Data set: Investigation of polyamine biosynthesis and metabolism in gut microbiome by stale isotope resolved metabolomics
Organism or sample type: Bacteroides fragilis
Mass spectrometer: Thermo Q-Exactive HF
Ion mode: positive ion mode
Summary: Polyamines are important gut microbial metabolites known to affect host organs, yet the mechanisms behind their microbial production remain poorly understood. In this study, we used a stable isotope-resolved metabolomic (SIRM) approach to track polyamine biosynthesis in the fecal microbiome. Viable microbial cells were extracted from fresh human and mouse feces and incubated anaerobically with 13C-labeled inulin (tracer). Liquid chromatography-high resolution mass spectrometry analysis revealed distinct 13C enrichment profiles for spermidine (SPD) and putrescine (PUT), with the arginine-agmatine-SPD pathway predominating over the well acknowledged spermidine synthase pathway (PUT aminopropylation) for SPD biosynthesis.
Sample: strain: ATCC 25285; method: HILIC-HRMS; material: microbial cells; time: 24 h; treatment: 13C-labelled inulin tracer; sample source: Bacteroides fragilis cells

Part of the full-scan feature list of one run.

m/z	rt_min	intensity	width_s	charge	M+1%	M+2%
167.0926	0.54	7.8e5	3	-	-	-
155.1177	0.54	7.7e5	2	-	-	-
236.1505	0.54	7.7e5	2	-	-	-
198.1236	0.54	7.7e5	3	-	-	-
157.0971	0.54	7.6e5	3	-	-	-
141.1133	0.54	7.5e5	3	-	-	-
180.1243	0.54	7.5e5	3	-	-	-
158.0924	0.54	7.5e5	2	-	-	-
211.1553	0.54	7.4e5	3	-	-	-
206.1399	0.54	7.2e5	3	-	-	-
155.1290	0.54	7.2e5	3	-	-	-
221.1396	0.54	7.2e5	3	-	-	-
143.0814	0.54	7.1e5	2	-	-	-
194.1400	0.54	7.1e5	2	-	-	-
204.1243	0.54	7.0e5	3	-	-	-
186.1236	0.54	6.8e5	2	-	-	-
220.1555	0.54	6.7e5	3	-	-	-
194.1287	0.54	6.6e5	3	-	-	-
199.1188	0.54	6.5e5	3	-	-	-
179.0926	0.54	6.5e5	2	-	-	-
211.1188	0.54	6.4e5	2	-	-	-
158.1287	0.54	6.4e5	2	-	-	-
239.1501	0.54	6.4e5	2	-	-	-
196.1080	0.54	6.2e5	2	-	-	-
156.0767	0.54	6.2e5	2	-	-	-
208.1556	0.54	6.2e5	3	-	-	-
223.1552	0.54	6.2e5	3	-	-	-
196.1443	0.54	6.1e5	2	-	-	-
234.1348	0.54	6.1e5	3	-	-	-
225.1345	0.54	5.9e5	2	-	-	-
223.1188	0.54	5.9e5	3	-	-	-
169.0971	0.54	5.8e5	2	-	-	-
224.1504	0.54	5.8e5	3	-	-	-
205.1446	0.54	5.7e5	3	-	-	-
103.0868	0.54	5.7e5	2	-	-	-
207.1603	0.54	5.5e5	3	-	-	-
210.1349	0.54	5.4e5	3	-	-	-
171.1239	0.54	5.4e5	2	-	-	-
208.1192	0.54	5.3e5	3	-	-	-
212.1392	0.54	5.3e5	3	-	-	-
102.0664	0.54	5.3e5	2	-	-	-
248.1504	0.54	5.3e5	3	-	-	-
155.0814	0.54	5.2e5	2	-	-	-
182.0923	0.54	5.2e5	3	-	-	-
142.1338	0.54	5.1e5	2	-	-	-
184.1444	0.54	5.1e5	3	-	-	-
250.1661	0.54	5.0e5	3	-	-	-
196.1193	0.54	5.0e5	2	-	-	-
232.1555	0.54	5.0e5	3	-	-	-
220.1192	0.54	5.0e5	3	-	-	-
237.1345	0.54	4.9e5	3	-	-	-
180.1493	0.54	4.9e5	2	-	-	-
157.1083	0.54	4.9e5	2	-	-	-
168.1494	0.54	4.9e5	3	-	-	-
218.1398	0.54	4.8e5	4	-	-	-
185.1397	0.54	4.7e5	3	-	-	-
219.1239	0.54	4.7e5	3	-	-	-
197.1033	0.54	4.7e5	3	-	-	-
235.1553	0.54	4.7e5	3	-	-	-
221.1507	0.54	4.5e5	3	-	-	-
203.1289	0.54	4.5e5	3	-	-	-
144.0767	0.54	4.4e5	2	-	-	-
210.1235	0.54	4.3e5	3	-	-	-
116.0708	0.54	4.2e5	8	-	-	-
262.1661	0.54	4.2e5	3	-	-	-
251.1502	0.54	4.2e5	3	-	-	-
153.0769	0.54	4.1e5	2	-	-	-
178.1086	0.54	4.0e5	3	-	-	-
225.1708	0.54	3.9e5	3	-	-	-
209.1032	0.54	3.9e5	3	-	-	-
205.1082	0.54	3.9e5	3	-	-	-
222.1713	0.54	3.8e5	3	-	-	-
230.1397	0.54	3.8e5	3	-	-	-
168.0766	0.54	3.8e5	2	-	-	-
224.1393	0.54	3.7e5	3	-	-	-
219.1601	0.54	3.7e5	2	-	-	-
194.1036	0.54	3.6e5	3	-	-	-
195.1603	0.54	3.6e5	3	-	-	-
166.1085	0.54	3.6e5	2	-	-	-
260.1504	0.54	3.6e5	3	-	-	-
216.1242	0.54	3.6e5	3	-	-	-
185.1284	0.54	3.5e5	3	-	-	-
208.1444	0.54	3.4e5	3	-	-	-
264.1816	0.54	3.4e5	3	-	-	-
141.0770	0.54	3.4e5	3	-	-	-
235.1188	0.54	3.3e5	3	-	-	-
245.1507	0.54	3.2e5	3	-	-	-
206.1286	0.54	3.2e5	3	-	-	-
130.0863	0.54	3.2e5	4	-	-	-
244.1552	0.54	3.2e5	2	-	-	-
210.1600	0.54	3.1e5	3	-	-	-
208.1080	0.54	3.0e5	3	-	-	-
226.1549	0.54	3.0e5	3	-	-	-
233.1395	0.54	2.9e5	4	-	-	-
248.1868	0.54	2.9e5	3	-	-	-
247.1665	0.54	2.9e5	3	-	-	-
172.1444	0.54	2.8e5	4	-	-	-
233.1507	0.54	2.8e5	4	-	-	-
246.1348	0.54	2.8e5	3	-	-	-
219.1351	0.54	2.8e5	3	-	-	-
198.1600	0.54	2.7e5	2	-	-	-
207.1353	0.54	2.7e5	4	-	-	-
246.1710	0.54	2.6e5	3	-	-	-
231.1351	0.54	2.6e5	3	-	-	-
188.1030	0.54	2.6e5	4	-	-	-
232.1191	0.54	2.6e5	3	-	-	-
263.1502	0.54	2.6e5	3	-	-	-
183.1127	0.54	2.5e5	3	-	-	-
183.0877	0.54	2.5e5	2	-	-	-
194.0924	0.54	2.5e5	3	-	-	-
259.1664	0.54	2.5e5	3	-	-	-
265.1658	0.54	2.5e5	4	-	-	-
195.0876	0.54	2.5e5	4	-	-	-
102.1029	0.54	2.4e5	5	-	-	-
222.1237	0.54	2.4e5	3	-	-	-
261.1457	0.54	2.4e5	3	-	-	-
206.1035	0.54	2.4e5	3	-	-	-
276.1818	0.54	2.3e5	3	-	-	-
249.1344	0.54	2.3e5	3	-	-	-
221.1031	0.54	2.3e5	3	-	-	-
167.1177	0.54	2.3e5	4	-	-	-
154.1338	0.55	2.0e6	3	1	9	-
157.1335	0.55	2.0e6	3	-	-	-
132.1019	0.55	1.9e6	8	1	6	-
114.0916	0.55	1.6e6	3	-	-	-
156.1495	0.55	1.4e6	4	-	-	-
143.1543	0.55	1.3e6	4	-	-	-
143.1179	0.55	1.1e6	3	-	-	-
197.1396	0.55	1.0e6	3	-	-	-
117.1024	0.55	9.9e5	8	-	-	-
159.1492	0.55	9.8e5	2	-	-	-
145.1335	0.55	7.0e5	2	-	-	-
141.1386	0.55	6.4e5	3	-	-	-
116.1072	0.55	6.1e5	3	-	-	-
167.1543	0.55	5.9e5	3	-	-	-
98.0968	0.55	5.5e5	4	-	-	-
182.1652	0.55	5.3e5	3	-	-	-
173.1284	0.55	5.1e5	3	-	-	-
234.1711	0.55	2.9e5	4	-	-	-
237.1709	0.55	2.8e5	3	-	-	-
182.1401	0.55	2.8e5	3	-	-	-
275.1612	0.55	2.7e5	3	-	-	-
164.9300	0.55	2.7e5	2	-	-	-
234.9176	0.56	2.3e6	7	-	-	-
118.0864	0.56	2.2e6	5	-	-	-
72.0814	0.56	2.0e6	4	-	-	-
171.1603	0.56	8.7e5	3	-	-	-
296.9179	0.56	8.4e5	7	-	-	-
158.1652	0.56	6.3e5	3	-	-	-
128.0707	0.56	3.9e5	5	-	-	-
144.1382	0.56	2.9e5	3	-	-	-
358.9180	0.56	2.4e5	6	-	-	-
274.9100	0.57	8.0e5	6	-	-	-
318.8999	0.57	7.3e5	7	-	-	-
212.9357	0.57	5.1e5	7	-	-	-
252.9281	0.57	4.7e5	6	-	-	-
380.9001	0.57	3.6e5	6	-	-	-
122.0579	0.57	2.9e5	7	-	-	-
402.8821	0.57	2.5e5	6	-	-	-
340.8818	0.60	2.7e5	7	-	-	-
101.0794	0.61	1.2e6	19	-	-	-
89.1078	0.61	4.3e5	7	-	-	-
64.0165	0.62	8.3e5	8	-	-	-
106.9718	0.62	3.8e5	7	-	-	-
104.1073	0.62	2.6e5	7	-	-	-
118.0864	0.64	2.0e6	6	-	-	-
73.0766	0.66	2.1e6	11	-	-	-
97.0764	0.67	7.3e5	9	-	-	-
411.4304	0.67	6.9e5	23	1	29	-
208.1906	0.73	3.0e5	23	-	-	-
118.0864	0.77	2.2e6	9	-	-	-
130.1591	0.78	2.7e6	10	-	-	-
87.0922	0.78	1.2e6	7	-	-	-
284.1966	0.78	5.7e5	62	-	-	-
436.3416	0.79	4.1e5	65	-	-	-
73.0766	0.84	1.4e6	8	-	-	-
379.3679	0.90	2.7e5	57	-	-	-
130.1590	0.94	2.8e6	8	-	-	-
59.0611	0.94	1.6e6	8	-	-	-
104.0709	0.94	6.0e5	15	-	-	-
396.3943	0.94	5.6e5	56	-	-	-
118.0864	0.95	2.3e6	18	-	-	-
381.3835	0.95	8.8e5	59	-	-	-
385.4053	0.95	6.2e5	57	-	-	-
171.1491	0.99	6.1e5	90	1	12	-
97.0764	0.99	2.9e5	14	-	-	-
104.0709	1.02	6.4e5	5	1	6	-
73.0766	1.04	9.2e5	3	-	-	-
130.1591	1.04	2.7e6	2	-	-	-
130.1590	1.07	2.5e6	2	-	-	-
59.0611	1.07	1.4e6	2	-	-	-
73.0766	1.08	8.0e5	3	-	-	-
114.0915	1.10	1.3e6	25	-	-	-
171.1127	1.11	7.8e5	79	-	-	-
104.0709	1.12	7.5e5	7	-	-	-
130.1590	1.13	2.8e6	2	-	-	-
59.0611	1.13	1.4e6	3	-	-	-
74.0970	1.13	9.5e5	6	-	-	-
73.0766	1.13	8.6e5	3	-	-	-
101.0794	1.16	6.7e5	10	-	-	-
73.0766	1.17	7.4e5	8	-	-	-
130.1591	1.18	2.6e6	4	-	-	-
118.0864	1.19	2.3e6	2	-	-	-
104.0709	1.19	8.0e5	3	-	-	-
59.0611	1.22	1.5e6	5	-	-	-
74.0970	1.22	9.6e5	6	-	-	-
113.1075	1.22	8.3e5	25	-	-	-
131.1624	1.22	2.9e5	85	-	-	-
111.0919	1.23	6.7e5	34	1	8	-
59.0611	1.25	1.6e6	3	-	-	-
104.0709	1.25	8.4e5	3	-	-	-
59.0611	1.28	1.5e6	4	-	-	-
118.0864	1.28	2.5e6	5	-	-	-
130.1590	1.29	2.7e6	2	-	-	-
104.0709	1.29	8.2e5	3	-	-	-
224.1279	1.29	2.8e5	61	-	-	-
334.3099	1.29	2.7e5	53	-	-	-
74.0970	1.32	8.0e5	8	-	-	-
194.0845	1.36	5.7e5	64	-	-	-
59.0611	1.37	1.5e6	5	-	-	-
104.0709	1.37	9.4e5	4	-	-	-
73.0766	1.37	6.2e5	5	-	-	-
130.1590	1.40	2.7e6	6	-	-	-
114.0915	1.40	1.4e6	16	-	-	-
73.0766	1.42	4.9e5	1	-	-	-
114.0915	1.42	1.5e6	2	-	-	-
73.0766	1.43	5.0e5	17	-	-	-
118.0864	1.44	2.4e6	10	-	-	-
60.0451	1.44	3.7e5	3	-	-	-
212.0949	1.46	2.0e6	74	-	-	-
355.3678	1.46	1.8e6	60	-	-	-
114.0915	1.46	1.6e6	5	-	-	-
180.1593	1.46	8.0e5	77	-	-	-
366.3728	1.46	4.7e5	54	-	-	-
360.3231	1.46	4.3e5	30	1	27	-
675.6752	1.46	3.9e5	44	-	-	-
59.0611	1.46	1.4e6	6	-	-	-
107.0705	1.46	5.2e5	63	-	-	-
130.1590	1.48	2.9e6	2	-	-	-
60.0451	1.48	3.8e5	36	-	-	-
104.0709	1.49	9.2e5	7	-	-	-
337.3289	1.49	2.9e5	56	-	-	-
310.3100	1.51	8.0e5	58	-	-	-
59.0611	1.52	1.3e6	5	-	-	-
336.3257	1.52	1.1e6	56	-	-	-
356.3714	1.52	4.5e5	60	-	-	-
340.3478	1.54	8.6e5	53	-	-	-
130.1590	1.55	2.8e6	33	-	-	-
104.0709	1.55	8.5e5	31	-	-	-
89.0602	1.55	2.6e5	57	-	-	-
114.0915	1.57	1.3e6	27	-	-	-
118.0864	1.63	2.0e6	25	-	-	-
324.6205	1.64	2.4e5	13	-	-	-
290.5904	1.65	9.0e5	13	-	-	-
421.5654	1.65	2.4e5	14	-	-	-
347.4268	1.66	7.1e5	15	-	-	-
399.2453	1.66	4.2e5	14	-	-	-
489.7543	1.66	3.4e5	13	-	-	-
347.2264	1.67	6.3e5	14	-	-	-
647.4578	1.68	2.7e6	13	1	45	12
292.1917	1.68	2.6e6	15	2	28	-
708.5104	1.68	2.6e6	12	1	44	12
391.7449	1.68	2.5e6	13	-	-	-
320.6996	1.68	2.2e6	13	2	33	-
320.9505	1.68	1.9e6	13	-	-	-
313.5973	1.68	1.0e6	11	-	-	-
351.5772	1.68	8.7e5	15	-	-	-
686.2006	1.68	7.9e5	13	1	41	16
404.2629	1.68	6.4e5	11	3	37	-
462.2890	1.68	6.4e5	16	2	69	-
475.6123	1.68	6.2e5	13	-	-	-
334.7291	1.68	6.0e5	10	-	-	-
313.7979	1.68	5.3e5	11	-	-	-
392.2464	1.68	4.5e5	11	-	-	-
347.6274	1.68	4.4e5	16	-	-	-
522.3254	1.68	4.4e5	11	-	-	-
402.7514	1.68	4.2e5	8	-	-	-
331.7059	1.68	4.1e5	9	2	37	-
395.2424	1.68	3.4e5	12	-	-	-
383.2207	1.68	3.1e5	10	3	65	-
290.1888	1.68	3.0e5	10	3	61	-
441.2804	1.68	2.8e5	7	-	-	-
387.2211	1.68	2.5e5	7	-	-	-
299.9453	1.68	2.3e5	15	-	-	-
296.9342	1.68	2.3e5	13	-	-	-
342.8746	1.69	1.4e6	15	3	67	-
483.6469	1.69	1.0e6	13	3	83	-
328.2020	1.69	8.7e5	14	-	-	-
370.0324	1.69	8.6e5	11	-	-	-
313.3967	1.69	7.0e5	14	-	-	-
333.5399	1.69	6.3e5	13	3	35	-
433.7809	1.69	6.2e5	14	2	68	-
760.2194	1.69	4.8e5	13	1	49	24
402.5005	1.69	4.6e5	11	2	52	-
432.7384	1.69	4.4e5	13	-	-	-
367.4776	1.69	3.8e5	9	-	-	-
300.8494	1.69	3.5e5	15	3	64	-
280.1852	1.69	3.0e5	16	-	-	-
399.5912	1.69	2.5e5	16	-	-	-
362.9862	1.70	2.5e6	15	2	43	-
391.4940	1.70	2.4e6	14	2	53	-
363.2371	1.70	2.1e6	15	-	-	-
292.4426	1.70	1.8e6	15	-	-	-
610.1833	1.70	1.3e6	14	1	48	34
389.9220	1.70	1.2e6	15	-	-	-
437.2673	1.70	1.1e6	12	3	80	-
663.4526	1.70	1.1e6	13	1	48	-
356.7100	1.70	8.0e5	11	-	-	-
434.0316	1.70	6.9e5	15	-	-	-
398.9967	1.70	5.7e5	15	2	52	-
356.9608	1.70	5.7e5	13	-	-	-
441.9386	1.70	5.5e5	11	3	93	-
373.9925	1.70	4.7e5	12	-	-	-
370.4338	1.70	4.6e5	15	-	-	-
363.7386	1.70	4.3e5	14	-	-	-
374.2434	1.70	4.3e5	11	-	-	-
682.4860	1.70	4.2e5	11	-	-	-
514.3101	1.70	3.8e5	15	-	-	-
532.4389	1.70	3.6e5	11	-	-	-
427.5049	1.70	3.4e5	13	2	81	-
403.8615	1.70	3.3e5	13	-	-	-
445.9700	1.70	3.2e5	10	-	-	-
683.3657	1.70	3.1e5	13	-	-	-
338.9701	1.70	2.9e5	12	-	-	-
308.5281	1.70	2.5e5	4	-	-	-
292.9440	1.70	2.4e5	11	-	-	-
451.9428	1.70	2.4e5	11	-	-	-
425.7742	1.71	8.7e5	14	-	-	-
290.7911	1.71	7.7e5	13	-	-	-
295.5295	1.71	7.1e5	15	-	-	-
462.5393	1.71	6.1e5	15	2	30	-
303.1982	1.71	4.5e5	14	-	-	-
347.5463	1.71	4.1e5	15	-	-	-
262.8389	1.71	3.7e5	12	3	72	-
303.4492	1.71	3.6e5	10	-	-	-
321.4520	1.71	3.6e5	5	-	-	-
367.7286	1.71	3.3e5	11	2	56	-
357.5501	1.71	2.8e5	15	3	52	-
422.5916	1.71	2.5e5	15	-	-	-
334.4783	1.72	6.5e5	14	-	-	-
362.2972	1.72	3.0e5	15	-	-	-
379.7289	1.72	2.8e5	11	-	-	-
331.9570	1.72	2.8e5	16	-	-	-
339.2208	1.72	2.7e5	13	-	-	-
290.9917	1.73	4.8e5	10	-	-	-
263.9347	1.73	4.1e5	10	-	-	-
426.8689	1.73	3.0e5	11	-	-	-
546.3995	1.73	2.9e5	15	-	-	-
404.0621	1.73	2.6e5	13	-	-	-
758.2206	1.74	9.9e5	11	1	64	-
429.2351	1.74	8.4e5	14	-	-	-
370.2328	1.74	6.6e5	15	-	-	-
328.4531	1.74	6.2e5	15	-	-	-
304.8642	1.74	5.2e5	15	-	-	-
428.2678	1.74	4.3e5	10	-	-	-
427.7555	1.74	4.3e5	11	-	-	-
642.6023	1.74	3.8e5	15	-	-	-
355.8912	1.74	3.4e5	7	-	-	-
395.5765	1.74	2.9e5	14	-	-	-
616.3827	1.74	2.5e5	11	-	-	-
521.6566	1.75	7.8e5	13	3	112	-
513.8086	1.75	5.9e5	15	1	23	-
351.9797	1.75	4.6e5	8	2	30	-
328.7038	1.75	2.9e5	11	-	-	-
310.1796	1.75	2.5e5	15	-	-	-
684.2019	1.76	1.4e6	12	1	64	-
654.3311	1.76	1.2e6	24	1	35	9
351.2427	1.76	1.2e6	15	1	12	-
380.8851	1.76	9.2e5	13	3	74	-
431.3838	1.76	9.0e5	13	1	25	-
309.1814	1.76	8.2e5	15	2	39	-
403.9284	1.76	6.7e5	13	-	-	-
391.2837	1.76	6.2e5	17	1	30	-
586.5399	1.76	5.6e5	12	1	38	-
583.3764	1.76	5.1e5	14	2	80	-
379.2271	1.76	4.9e5	16	-	-	-
385.2729	1.76	4.4e5	20	-	-	-
281.1852	1.76	3.6e5	12	-	-	-
445.6353	1.76	3.3e5	14	-	-	-
421.2312	1.76	3.0e5	17	-	-	-
450.7705	1.76	2.9e5	12	-	-	-
352.2306	1.76	2.8e5	11	-	-	-
570.8241	1.76	2.8e5	14	2	71	-
519.3719	1.76	2.6e5	22	-	-	-
209.1535	1.76	2.4e5	17	-	-	-
441.7874	1.77	2.8e6	18	2	51	-
498.8031	1.77	2.0e6	15	2	57	-
333.2055	1.77	1.8e6	15	-	-	-
614.5710	1.77	8.7e5	13	1	41	-
402.3937	1.77	8.2e5	17	1	25	-
682.3622	1.77	7.6e5	15	-	-	-
536.1648	1.77	7.4e5	16	1	52	-
475.2779	1.77	6.7e5	15	-	-	-
252.1657	1.77	6.6e5	14	2	44	-
504.3889	1.77	6.1e5	19	-	-	-
374.5778	1.77	6.0e5	13	3	80	-
484.3152	1.77	5.5e5	11	-	-	-
440.4093	1.77	5.5e5	13	1	31	-
542.3357	1.77	5.0e5	16	-	-	-
540.4252	1.77	5.0e5	19	1	38	-
